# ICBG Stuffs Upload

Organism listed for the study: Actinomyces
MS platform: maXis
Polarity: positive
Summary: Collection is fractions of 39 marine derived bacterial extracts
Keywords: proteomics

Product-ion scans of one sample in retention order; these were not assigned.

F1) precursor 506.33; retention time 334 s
107.82 [100] 149.03 [35] 248.93 [34] 257.88 [40] 281.75 [34]
287.06 [25] 291.90 [56] 324.92 [27] 328.94 [36] 360.36 [32]
370.87 [48] 380.81 [31] 402.80 [52] 422.81 [44] 440.83 [29]
443.16 [31] 453.02 [39] 506.33 [27]

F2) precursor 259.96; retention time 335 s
79.76 [50] 132.91 [34] 134.95 [34] 154.04 [36] 182.93 [34]
194.90 [35] 198.91 [50] 200.93 [33] 201.07 [31] 208.52 [50]
213.65 [35] 216.94 [66] 217.93 [31] 223.93 [38] 234.95 [100]
236.95 [32] 252.95 [40] 254.96 [34]

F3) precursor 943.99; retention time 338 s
65.43 [36] 398.87 [51] 401.28 [46] 405.05 [40] 408.15 [44]
600.50 [42] 635.70 [44] 674.74 [44] 723.90 [42] 788.69 [37]
795.72 [40] 804.25 [43] 827.60 [42] 836.59 [46] 849.73 [38]
858.61 [43] 862.62 [40] 944.00 [100]

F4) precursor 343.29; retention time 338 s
95.08 [10] 95.09 [8] 95.10 [13] 97.11 [10] 109.10 [10]
119.10 [11] 125.84 [9] 131.00 [11] 141.01 [8] 183.18 [9]
184.18 [10] 191.89 [9] 195.39 [7] 222.94 [10] 240.23 [100]
241.23 [20] 283.39 [8] 299.15 [9]

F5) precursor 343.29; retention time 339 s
70.36 [15] 101.17 [16] 114.14 [16] 120.94 [17] 123.12 [18]
134.96 [14] 139.01 [15] 158.92 [14] 186.37 [17] 232.13 [21]
240.23 [100] 240.91 [15] 241.24 [35] 241.26 [18] 242.85 [20]
246.92 [14] 289.88 [15] 330.88 [17]

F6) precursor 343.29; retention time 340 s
57.38 [25] 57.83 [31] 95.08 [23] 109.10 [23] 123.12 [24]
144.93 [28] 165.18 [24] 183.21 [32] 212.87 [24] 240.23 [100]
255.08 [25] 256.90 [29] 266.90 [26] 268.88 [29] 270.93 [26]
281.90 [22] 299.90 [23] 305.87 [23]

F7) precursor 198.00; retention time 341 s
89.04 [39] 109.59 [35] 120.96 [29] 122.95 [27] 124.30 [27]
134.99 [37] 135.27 [36] 138.95 [46] 144.05 [43] 151.97 [37]
156.96 [85] 157.96 [34] 158.97 [59] 161.47 [32] 174.97 [100]
175.97 [32] 176.98 [34] 192.99 [40]

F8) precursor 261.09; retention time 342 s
47.90 [10] 70.04 [10] 116.05 [100] 117.06 [17] 144.04 [33]
147.14 [9] 162.05 [68] 172.04 [17] 185.92 [10] 190.05 [12]
198.92 [12] 200.93 [18] 223.44 [9] 223.49 [10] 234.92 [9]
234.95 [18] 236.94 [9] 244.93 [9]

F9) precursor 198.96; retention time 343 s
66.18 [30] 79.75 [29] 90.62 [34] 107.00 [31] 107.89 [31]
120.09 [32] 128.96 [43] 138.95 [100] 139.05 [26] 140.96 [91]
143.95 [31] 156.97 [30] 158.97 [52] 174.97 [61] 176.98 [66]
177.98 [24] 178.98 [24] 193.00 [29]

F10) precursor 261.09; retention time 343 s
76.89 [12] 116.05 [100] 116.93 [20] 117.05 [21] 119.05 [9]
144.04 [14] 156.96 [9] 162.05 [51] 163.05 [10] 171.06 [13]
172.04 [13] 176.90 [9] 200.95 [11] 218.94 [15] 231.41 [9]
236.93 [9] 236.94 [9] 236.95 [9]

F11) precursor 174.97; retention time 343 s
56.25 [10] 57.73 [3] 105.02 [27] 108.09 [18] 120.94 [25]
120.96 [18] 125.47 [18] 133.98 [32] 138.95 [26] 144.08 [11]
155.99 [21] 156.96 [55] 158.03 [9] 163.11 [29] 174.98 [100]

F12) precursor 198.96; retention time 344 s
54.17 [23] 70.67 [24] 72.78 [23] 93.34 [24] 116.93 [33]
119.72 [26] 120.95 [58] 122.94 [23] 134.95 [33] 138.96 [100]
140.96 [33] 156.97 [65] 157.97 [26] 158.97 [48] 169.92 [26]
174.97 [76] 175.99 [35] 176.98 [58]

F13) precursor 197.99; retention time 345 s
96.94 [25] 120.70 [22] 120.95 [57] 121.96 [25] 122.95 [35]
136.23 [23] 138.95 [55] 139.00 [22] 139.96 [23] 140.96 [42]
143.07 [34] 150.96 [23] 156.96 [57] 157.96 [23] 158.96 [23]
174.97 [100] 175.96 [41] 176.98 [23]

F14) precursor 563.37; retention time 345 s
211.98 [17] 291.91 [19] 301.20 [17] 311.92 [22] 314.85 [25]
317.11 [25] 318.10 [26] 348.50 [31] 392.90 [20] 396.06 [22]
423.26 [29] 432.92 [17] 448.86 [23] 454.91 [29] 474.80 [19]
484.25 [19] 505.40 [18] 563.38 [100]

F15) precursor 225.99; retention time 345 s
61.81 [54] 96.57 [45] 97.11 [39] 104.96 [39] 113.06 [35]
138.96 [100] 148.95 [46] 156.99 [42] 157.98 [39] 162.90 [33]
166.96 [30] 173.11 [34] 175.99 [34] 179.05 [41] 184.96 [36]
184.99 [39] 193.00 [47] 209.95 [32]

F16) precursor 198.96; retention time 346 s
51.95 [19] 82.97 [16] 106.05 [17] 106.99 [19] 116.94 [25]
120.95 [27] 122.95 [41] 138.96 [48] 138.96 [30] 139.95 [18]
140.96 [27] 145.96 [21] 156.96 [66] 156.98 [16] 158.97 [43]
170.96 [29] 174.98 [100] 176.98 [30]

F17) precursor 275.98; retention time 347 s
45.55 [38] 91.60 [29] 116.93 [38] 127.07 [36] 130.72 [45]
153.91 [48] 154.75 [50] 158.93 [46] 162.94 [37] 170.16 [44]
180.93 [30] 183.91 [43] 198.93 [37] 200.92 [35] 200.94 [43]
216.95 [53] 234.95 [100] 271.92 [45]

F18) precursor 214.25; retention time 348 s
62.76 [35] 89.96 [72] 103.06 [52] 115.97 [49] 124.98 [100]
125.47 [52] 126.04 [45] 128.98 [46] 132.90 [41] 133.98 [48]
152.96 [43] 156.92 [48] 163.91 [36] 163.96 [51] 172.97 [44]
178.92 [48] 183.07 [38] 185.93 [50]

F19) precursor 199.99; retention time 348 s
97.06 [38] 100.95 [33] 105.44 [37] 116.98 [35] 120.95 [81]
122.95 [56] 127.69 [43] 134.95 [48] 138.95 [63] 140.96 [41]
150.95 [40] 156.97 [83] 158.97 [60] 161.16 [35] 174.98 [100]
175.98 [60] 176.98 [69] 192.99 [35]

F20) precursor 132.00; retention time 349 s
86.92 [20] 115.98 [67] 116.93 [100]

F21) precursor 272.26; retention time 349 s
47.60 [48] 116.95 [48] 148.18 [46] 155.03 [63] 170.72 [48]
174.99 [57] 196.33 [46] 204.89 [64] 207.89 [53] 216.94 [47]
219.09 [67] 219.11 [46] 226.97 [55] 231.05 [47] 234.95 [83]
237.10 [100] 248.13 [48] 260.92 [48]

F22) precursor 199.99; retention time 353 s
51.24 [36] 91.42 [36] 117.50 [40] 120.94 [41] 122.03 [50]
122.95 [39] 123.96 [41] 138.95 [83] 139.96 [41] 140.96 [59]
150.53 [53] 156.97 [100] 158.19 [37] 158.97 [75] 171.98 [47]
174.97 [64] 176.98 [77] 185.44 [62]

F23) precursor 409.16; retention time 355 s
100.08 [16] 181.14 [14] 184.07 [16] 249.11 [12] 256.91 [17]
289.12 [18] 292.93 [11] 307.62 [14] 310.92 [12] 316.85 [18]
318.88 [19] 324.88 [17] 334.85 [11] 368.89 [16] 370.87 [11]
378.86 [12] 395.23 [15] 409.16 [100]

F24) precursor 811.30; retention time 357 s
71.64 [3] 82.33 [2] 91.46 [2] 278.95 [3] 290.68 [3]
343.28 [2] 396.90 [3] 409.17 [3] 424.14 [3] 425.14 [100]
426.14 [22] 426.21 [5] 427.13 [14] 427.20 [3] 428.14 [3]
429.16 [3] 657.24 [3] 718.06 [3]

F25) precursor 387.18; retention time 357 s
51.03 [9] 51.24 [8] 66.35 [10] 77.10 [9] 95.38 [10]
99.04 [9] 102.98 [9] 103.06 [32] 105.07 [100] 106.07 [15]
107.08 [8] 119.05 [10] 119.54 [9] 122.97 [11] 165.08 [9]
220.09 [9] 286.90 [11] 295.90 [9]

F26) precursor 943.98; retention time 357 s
64.72 [37] 251.51 [35] 385.13 [47] 385.17 [51] 409.14 [38]
410.16 [46] 468.86 [33] 565.13 [32] 661.70 [54] 688.83 [65]
700.70 [30] 729.69 [32] 740.97 [60] 760.71 [38] 820.95 [32]
940.62 [39] 943.98 [100] 944.34 [38]

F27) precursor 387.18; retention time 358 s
60.84 [15] 67.68 [15] 80.12 [14] 86.71 [16] 91.06 [15]
93.07 [16] 103.06 [16] 105.07 [100] 106.07 [37] 119.09 [14]
233.84 [22] 240.94 [22] 282.88 [14] 297.90 [18] 303.19 [14]
311.94 [16] 315.38 [16] 336.92 [17]

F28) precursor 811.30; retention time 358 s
74.61 [6] 130.27 [7] 133.98 [5] 136.00 [6] 249.85 [6]
289.05 [8] 328.59 [6] 412.50 [8] 423.64 [6] 424.19 [6]
425.13 [100] 426.14 [24] 426.23 [8] 427.14 [17] 428.15 [6]
627.69 [6] 630.24 [6] 644.73 [6]

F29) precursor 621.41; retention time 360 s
155.07 [14] 178.74 [19] 270.99 [18] 344.82 [20] 394.78 [13]
409.16 [10] 410.17 [10] 451.04 [12] 460.83 [10] 487.77 [16]
516.77 [11] 530.24 [18] 546.25 [15] 582.74 [11] 595.07 [11]
617.73 [13] 619.28 [13] 621.42 [100]

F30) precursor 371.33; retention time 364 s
112.90 [28] 119.05 [18] 121.58 [23] 123.20 [16] 163.71 [6]
191.19 [12] 211.20 [11] 213.89 [20] 268.26 [100] 268.30 [27]
269.28 [27] 271.42 [18] 278.87 [14] 284.86 [15] 305.18 [14]
325.30 [20] 328.40 [14] 354.89 [14]

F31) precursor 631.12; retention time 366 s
117.90 [31] 165.07 [33] 178.07 [25] 251.06 [30] 279.06 [100]
280.06 [27] 300.87 [26] 307.05 [32] 314.88 [31] 400.78 [26]
422.96 [28] 471.23 [26] 500.73 [26] 507.47 [34] 519.29 [27]
577.90 [28] 601.42 [47] 629.39 [29]

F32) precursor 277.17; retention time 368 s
67.65 [47] 116.93 [44] 125.41 [51] 130.30 [42] 159.93 [48]
180.93 [45] 183.91 [87] 184.97 [50] 198.93 [83] 213.92 [55]
216.94 [42] 222.94 [44] 227.43 [49] 234.95 [100] 244.01 [50]
252.92 [47] 253.17 [41] 254.42 [50]

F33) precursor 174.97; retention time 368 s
46.99 [43] 65.51 [64] 97.99 [46] 106.96 [55] 108.94 [59]
116.93 [40] 120.95 [38] 123.01 [47] 132.05 [36] 133.09 [49]
138.95 [100] 142.01 [34] 152.96 [47] 152.98 [65] 156.96 [48]
158.10 [53] 169.05 [38] 175.08 [35]

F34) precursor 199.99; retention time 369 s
50.54 [32] 72.83 [42] 95.09 [38] 113.19 [38] 122.95 [49]
123.08 [39] 136.95 [48] 147.11 [38] 156.96 [100] 158.97 [37]
159.04 [50] 160.98 [35] 163.33 [32] 174.97 [68] 174.99 [38]
176.98 [63] 189.09 [40] 194.99 [36]

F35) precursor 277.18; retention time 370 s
149.91 [57] 150.96 [49] 162.14 [51] 167.91 [51] 170.97 [45]
198.93 [86] 199.94 [52] 203.91 [52] 208.93 [42] 213.92 [42]
215.91 [45] 216.95 [83] 232.94 [62] 234.95 [100] 236.94 [43]
247.41 [62] 249.58 [62] 250.91 [57]

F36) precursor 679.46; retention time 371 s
158.96 [22] 165.08 [31] 201.08 [28] 288.90 [25] 295.12 [19]
310.90 [24] 322.87 [37] 450.78 [27] 470.80 [22] 511.08 [24]
518.84 [24] 530.77 [25] 560.22 [24] 566.85 [29] 574.61 [25]
589.91 [37] 677.41 [22] 679.45 [100]

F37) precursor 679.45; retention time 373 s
135.06 [28] 144.08 [25] 158.96 [22] 234.99 [20] 242.93 [25]
291.60 [24] 295.15 [25] 335.14 [18] 340.38 [33] 357.15 [21]
446.78 [34] 447.29 [23] 493.30 [22] 502.75 [20] 530.09 [28]
666.34 [21] 679.46 [100] 679.51 [50]

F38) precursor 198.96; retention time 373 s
70.23 [21] 89.55 [21] 106.99 [20] 122.95 [44] 128.95 [31]
134.95 [28] 138.96 [41] 139.95 [20] 140.96 [20] 156.97 [52]
158.96 [42] 173.02 [21] 174.98 [100] 175.97 [23] 176.94 [22]
176.98 [76] 184.09 [23] 192.98 [45]

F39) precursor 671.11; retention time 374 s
234.65 [27] 264.05 [35] 280.95 [25] 289.18 [25] 298.17 [43]
317.05 [35] 319.05 [100] 320.06 [31] 348.06 [44] 371.19 [29]
386.95 [27] 500.81 [30] 512.79 [27] 530.82 [30] 570.75 [27]
582.11 [26] 670.88 [41] 671.35 [31]

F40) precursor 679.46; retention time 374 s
259.04 [13] 279.06 [15] 312.10 [10] 427.13 [15] 433.01 [14]
450.30 [17] 454.78 [19] 490.79 [15] 513.01 [14] 532.81 [14]
594.60 [10] 604.79 [19] 609.99 [16] 616.73 [19] 629.79 [10]
643.78 [11] 679.24 [11] 679.46 [100]

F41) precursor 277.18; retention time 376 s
69.47 [37] 112.93 [46] 116.93 [46] 134.95 [49] 158.97 [44]
178.07 [40] 180.94 [39] 192.15 [45] 194.91 [48] 208.93 [49]
212.00 [44] 213.57 [41] 216.94 [100] 217.94 [49] 222.43 [85]
234.95 [62] 239.93 [59] 252.97 [38]

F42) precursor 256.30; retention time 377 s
98.97 [43] 134.94 [62] 135.07 [37] 139.97 [42] 171.10 [37]
174.95 [47] 174.98 [38] 178.99 [39] 198.92 [100] 198.97 [37]
201.44 [51] 203.67 [42] 205.92 [41] 216.69 [38] 234.93 [41]
236.97 [37] 252.95 [86] 256.31 [69]

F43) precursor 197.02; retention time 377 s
54.20 [32] 62.12 [28] 108.73 [28] 116.94 [28] 120.95 [29]
122.96 [18] 135.45 [34] 138.95 [100] 139.95 [29] 155.07 [21]
156.96 [17] 156.98 [22] 158.97 [29] 167.03 [25] 167.05 [26]
174.97 [30] 175.96 [32] 197.10 [24]

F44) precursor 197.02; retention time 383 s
45.33 [37] 62.17 [39] 77.29 [35] 90.81 [35] 103.62 [34]
120.96 [39] 121.95 [41] 122.95 [40] 134.94 [36] 138.95 [100]
139.95 [34] 152.95 [41] 156.97 [34] 158.97 [34] 171.86 [45]
174.97 [74] 176.98 [67] 194.99 [35]

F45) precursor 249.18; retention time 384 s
92.06 [49] 116.93 [62] 118.06 [48] 132.90 [100] 138.95 [49]
145.90 [51] 147.07 [42] 155.09 [43] 173.97 [38] 175.71 [52]
177.92 [49] 185.92 [46] 200.96 [46] 203.92 [46] 208.94 [66]
230.93 [44] 233.03 [39] 234.94 [55]

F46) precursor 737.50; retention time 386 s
219.19 [14] 344.84 [18] 480.84 [19] 484.81 [15] 508.74 [20]
510.85 [31] 518.62 [21] 543.23 [16] 551.35 [14] 555.80 [12]
573.03 [9] 584.72 [15] 588.72 [13] 608.75 [14] 652.87 [15]
690.16 [17] 737.50 [100] 737.57 [33]

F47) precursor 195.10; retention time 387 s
48.15 [30] 54.10 [41] 93.04 [48] 95.05 [74] 96.05 [33]
99.81 [33] 120.95 [37] 121.03 [100] 121.70 [36] 122.03 [36]
134.95 [31] 138.95 [44] 139.04 [33] 150.07 [31] 156.96 [62]
167.07 [45] 174.98 [36] 178.99 [50]

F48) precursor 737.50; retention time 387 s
90.97 [36] 177.06 [33] 225.49 [36] 262.87 [17] 317.22 [31]
369.06 [36] 419.88 [24] 432.81 [24] 461.41 [37] 482.79 [29]
507.23 [44] 544.72 [12] 580.77 [28] 595.74 [31] 621.28 [26]
715.06 [18] 737.50 [100] 737.60 [27]

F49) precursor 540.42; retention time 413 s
102.09 [28] 123.12 [32] 136.05 [22] 155.70 [24] 161.61 [23]
184.07 [28] 189.23 [33] 224.93 [28] 283.26 [49] 283.43 [24]
292.90 [27] 321.94 [22] 322.92 [25] 330.97 [25] 340.32 [100]
340.66 [32] 398.12 [25] 442.48 [23]

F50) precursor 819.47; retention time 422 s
89.12 [12] 146.98 [31] 201.75 [13] 203.03 [11] 221.07 [15]
282.52 [13] 300.23 [12] 311.24 [13] 317.93 [11] 321.14 [70]
322.15 [12] 325.75 [11] 421.23 [100] 422.24 [39] 423.25 [19]
424.24 [11] 516.76 [12] 516.83 [12]

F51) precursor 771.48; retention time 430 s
157.12 [12] 158.96 [14] 171.21 [14] 238.99 [14] 273.12 [15]
360.89 [12] 407.24 [12] 421.30 [18] 445.31 [17] 463.18 [16]
516.82 [15] 580.82 [13] 606.46 [18] 617.33 [17] 620.74 [14]
652.78 [14] 755.78 [21] 771.49 [100]

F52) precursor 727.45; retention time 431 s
113.07 [17] 137.12 [19] 155.06 [15] 156.08 [18] 158.96 [14]
214.12 [19] 220.92 [14] 226.95 [18] 289.14 [13] 320.24 [14]
349.18 [13] 504.29 [18] 513.78 [13] 578.78 [19] 686.45 [17]
718.27 [17] 727.34 [14] 727.46 [100]

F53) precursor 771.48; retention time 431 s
127.04 [18] 135.74 [18] 153.05 [20] 158.96 [16] 199.09 [23]
226.95 [32] 228.95 [19] 235.13 [18] 239.14 [15] 292.92 [15]
311.05 [16] 318.17 [15] 484.81 [24] 566.67 [21] 632.42 [16]
726.32 [16] 768.39 [18] 771.49 [100]

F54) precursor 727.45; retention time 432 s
145.12 [23] 157.61 [38] 243.11 [28] 272.15 [22] 279.14 [21]
301.16 [32] 323.55 [26] 413.25 [24] 427.93 [23] 451.84 [22]
453.18 [31] 506.97 [22] 568.81 [21] 570.87 [23] 574.11 [23]
600.77 [27] 612.76 [33] 727.45 [100]

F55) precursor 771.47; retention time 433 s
158.97 [46] 220.63 [44] 220.94 [62] 226.95 [100] 234.24 [45]
263.09 [43] 315.18 [37] 371.17 [38] 430.84 [43] 448.06 [52]
482.83 [42] 484.47 [39] 518.93 [38] 597.33 [44] 635.55 [40]
651.34 [37] 694.52 [36] 771.47 [63]

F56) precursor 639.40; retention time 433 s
104.97 [42] 112.30 [44] 237.11 [49] 249.15 [55] 251.12 [49]
305.17 [42] 342.88 [45] 367.09 [52] 390.81 [42] 433.73 [44]
486.81 [49] 514.29 [46] 547.28 [57] 553.29 [48] 554.30 [44]
569.73 [43] 633.58 [55] 639.41 [100]

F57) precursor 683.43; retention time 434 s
87.20 [21] 216.91 [19] 233.10 [21] 293.12 [24] 308.91 [20]
309.17 [19] 320.15 [22] 331.18 [24] 343.22 [21] 390.86 [19]
400.19 [18] 419.37 [26] 477.89 [18] 510.68 [24] 583.36 [18]
597.32 [18] 683.43 [100] 683.53 [21]

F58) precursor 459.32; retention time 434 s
102.26 [34] 104.55 [29] 121.97 [27] 123.11 [28] 144.93 [25]
237.68 [6] 242.87 [21] 245.06 [21] 287.92 [7] 356.15 [24]
374.96 [20] 387.21 [20] 390.26 [19] 424.59 [18] 457.30 [19]
459.21 [14] 459.32 [100] 459.38 [30]

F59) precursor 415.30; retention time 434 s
59.97 [6] 137.54 [14] 172.95 [24] 235.61 [23] 264.82 [15]
278.17 [18] 284.88 [24] 288.89 [18] 300.87 [21] 301.15 [21]
301.18 [16] 302.91 [22] 307.15 [14] 311.31 [19] 322.86 [12]
371.17 [21] 390.84 [19] 415.31 [100]

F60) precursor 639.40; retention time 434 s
120.10 [26] 193.20 [23] 200.76 [21] 225.07 [24] 296.32 [30]
299.05 [20] 345.83 [20] 371.21 [23] 431.22 [20] 441.33 [29]
466.80 [22] 479.77 [22] 554.28 [25] 554.35 [22] 593.34 [22]
597.48 [20] 635.98 [28] 639.41 [100]

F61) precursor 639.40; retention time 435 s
87.83 [17] 200.10 [21] 215.07 [16] 235.13 [23] 271.16 [21]
279.15 [18] 287.14 [17] 303.90 [17] 304.15 [17] 307.21 [16]
309.18 [19] 313.22 [16] 315.17 [21] 322.87 [29] 323.87 [18]
438.26 [16] 467.02 [19] 639.41 [100]

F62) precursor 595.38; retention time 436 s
63.64 [10] 170.44 [11] 200.10 [8] 216.08 [10] 243.11 [9]
246.91 [9] 260.93 [9] 288.93 [13] 327.29 [9] 334.94 [14]
372.80 [8] 425.17 [9] 509.27 [19] 510.28 [9] 554.37 [9]
593.32 [12] 595.37 [100] 595.68 [9]

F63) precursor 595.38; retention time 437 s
107.97 [16] 135.00 [16] 142.06 [20] 200.10 [17] 243.12 [18]
261.11 [16] 270.14 [17] 279.07 [21] 335.17 [21] 392.85 [26]
399.83 [21] 517.26 [19] 537.33 [20] 576.91 [24] 592.40 [22]
593.20 [20] 595.38 [100] 595.53 [18]

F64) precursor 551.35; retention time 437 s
49.33 [15] 134.02 [17] 140.04 [20] 143.07 [22] 199.10 [27]
201.11 [19] 243.11 [16] 303.14 [15] 331.16 [16] 366.85 [18]
465.26 [26] 466.24 [17] 466.28 [20] 518.33 [17] 543.71 [17]
548.50 [18] 551.12 [17] 551.35 [100]

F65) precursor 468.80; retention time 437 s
107.08 [53] 128.95 [53] 140.96 [42] 171.10 [5] 209.12 [43]
224.76 [11] 235.10 [48] 247.07 [63] 321.16 [32] 327.18 [35]
327.24 [33] 351.26 [33] 355.22 [43] 404.14 [39] 466.29 [54]
467.30 [100]

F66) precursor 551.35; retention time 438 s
107.09 [20] 111.04 [20] 126.07 [23] 131.07 [20] 141.05 [23]
155.06 [23] 156.07 [22] 171.06 [38] 199.09 [35] 221.12 [19]
231.69 [20] 259.13 [24] 384.87 [21] 410.98 [19] 425.20 [20]
465.25 [36] 512.78 [20] 551.36 [100]

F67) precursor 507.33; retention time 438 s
161.64 [12] 171.06 [16] 196.08 [13] 213.75 [12] 259.11 [18]
299.15 [12] 305.90 [13] 314.90 [16] 317.21 [15] 408.21 [15]
420.25 [13] 421.20 [17] 459.47 [16] 504.37 [13] 505.29 [15]
505.35 [22] 507.33 [100] 507.40 [14]

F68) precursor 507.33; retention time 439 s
52.47 [10] 122.07 [10] 123.05 [10] 155.07 [13] 158.95 [10]
235.13 [14] 257.90 [12] 323.85 [10] 331.90 [13] 349.23 [11]
387.63 [10] 421.10 [10] 421.19 [12] 421.24 [9] 422.26 [10]
498.70 [12] 505.31 [9] 507.32 [100]

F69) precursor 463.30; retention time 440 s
127.03 [29] 141.05 [23] 174.45 [22] 179.07 [24] 188.05 [20]
215.09 [21] 216.10 [20] 219.11 [19] 232.11 [25] 234.75 [21]
245.59 [20] 345.85 [23] 377.21 [22] 396.33 [21] 399.03 [20]
412.32 [22] 418.21 [23] 463.30 [100]

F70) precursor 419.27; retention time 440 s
92.69 [17] 128.34 [12] 140.54 [13] 153.37 [13] 171.07 [13]
217.08 [20] 240.91 [13] 244.89 [15] 261.12 [17] 263.15 [19]
293.13 [24] 293.16 [16] 333.17 [17] 349.26 [13] 361.19 [14]
364.24 [14] 417.28 [16] 419.27 [100]

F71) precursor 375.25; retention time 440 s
185.09 [34] 204.04 [47] 221.08 [40] 249.81 [9] 280.89 [46]
289.14 [42] 359.16 [30] 375.24 [100]

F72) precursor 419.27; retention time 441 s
66.30 [11] 99.04 [9] 115.98 [8] 139.07 [9] 140.85 [8]
155.07 [10] 162.33 [8] 169.27 [8] 170.02 [11] 241.18 [10]
319.19 [10] 323.22 [9] 326.91 [8] 385.24 [10] 394.29 [9]
419.22 [12] 419.27 [100] 419.47 [8]

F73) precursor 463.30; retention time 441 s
132.23 [19] 215.08 [20] 218.08 [13] 218.70 [14] 240.92 [16]
244.49 [17] 261.52 [17] 296.10 [17] 308.63 [16] 337.17 [14]
365.16 [12] 377.20 [12] 410.18 [15] 457.83 [12] 459.82 [13]
463.24 [15] 463.30 [100] 463.42 [12]

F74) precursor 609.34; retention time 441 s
73.06 [13] 135.00 [16] 257.67 [12] 269.14 [13] 281.99 [15]
298.29 [13] 300.87 [17] 310.70 [20] 321.14 [18] 422.22 [12]
474.83 [13] 534.79 [14] 552.02 [14] 587.70 [22] 606.40 [13]
607.31 [28] 607.71 [16] 609.34 [100]
